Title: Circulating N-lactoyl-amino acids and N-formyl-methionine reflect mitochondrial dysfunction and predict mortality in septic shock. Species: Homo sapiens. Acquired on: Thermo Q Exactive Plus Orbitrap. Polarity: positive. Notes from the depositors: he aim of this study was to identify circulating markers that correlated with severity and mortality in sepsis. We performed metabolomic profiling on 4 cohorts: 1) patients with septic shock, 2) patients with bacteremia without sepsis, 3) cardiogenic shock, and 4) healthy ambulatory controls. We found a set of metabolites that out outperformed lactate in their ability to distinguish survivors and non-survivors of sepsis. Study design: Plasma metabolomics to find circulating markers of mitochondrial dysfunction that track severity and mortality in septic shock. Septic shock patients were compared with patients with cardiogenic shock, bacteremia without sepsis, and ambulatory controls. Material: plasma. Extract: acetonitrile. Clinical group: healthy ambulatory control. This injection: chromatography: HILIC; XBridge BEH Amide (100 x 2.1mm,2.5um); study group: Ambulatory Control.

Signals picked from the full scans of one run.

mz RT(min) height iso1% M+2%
549.375 2.22 1.1e5 - -
522.314 2.22 9.5e4 - -
357.282 2.22 9.2e4 - -
97.040 2.22 7.5e4 - -
71.072 2.22 7.4e4 - -
149.063 2.22 5.7e4 - -
131.090 2.22 5.5e4 - -
206.067 2.22 4.8e4 - -
569.342 2.24 5.3e5 - -
197.084 2.24 2.7e5 15 -
130.086 2.24 2.5e5 - -
170.100 2.24 2.1e5 - -
153.072 2.24 1.7e5 - -
164.074 2.24 1.7e5 - -
359.221 2.24 1.7e5 - -
572.370 2.24 1.6e5 38 -
502.329 2.24 1.2e5 37 -
143.053 2.24 1.2e5 - -
92.037 2.24 1.1e5 - -
977.654 2.24 9.7e4 - -
167.074 2.24 8.6e4 - -
603.396 2.24 6.7e4 - -
185.077 2.24 6.2e4 - -
200.128 2.24 6.1e4 - -
484.366 2.24 5.7e4 - -
340.248 2.26 3.5e5 - -
510.393 2.26 2.2e5 40 -
536.371 2.26 1.3e5 - -
658.287 2.26 1.1e5 - -
199.180 2.26 8.6e4 - -
194.104 2.26 7.0e4 - -
213.123 2.26 6.2e4 - -
529.312 2.26 6.1e4 - -
124.334 2.26 5.9e4 - -
329.005 2.26 5.4e4 - -
110.183 2.26 5.0e4 - -
130.587 2.26 4.8e4 - -
136.039 2.28 1.1e6 - -
328.248 2.28 7.9e5 - -
508.340 2.28 5.0e5 31 -
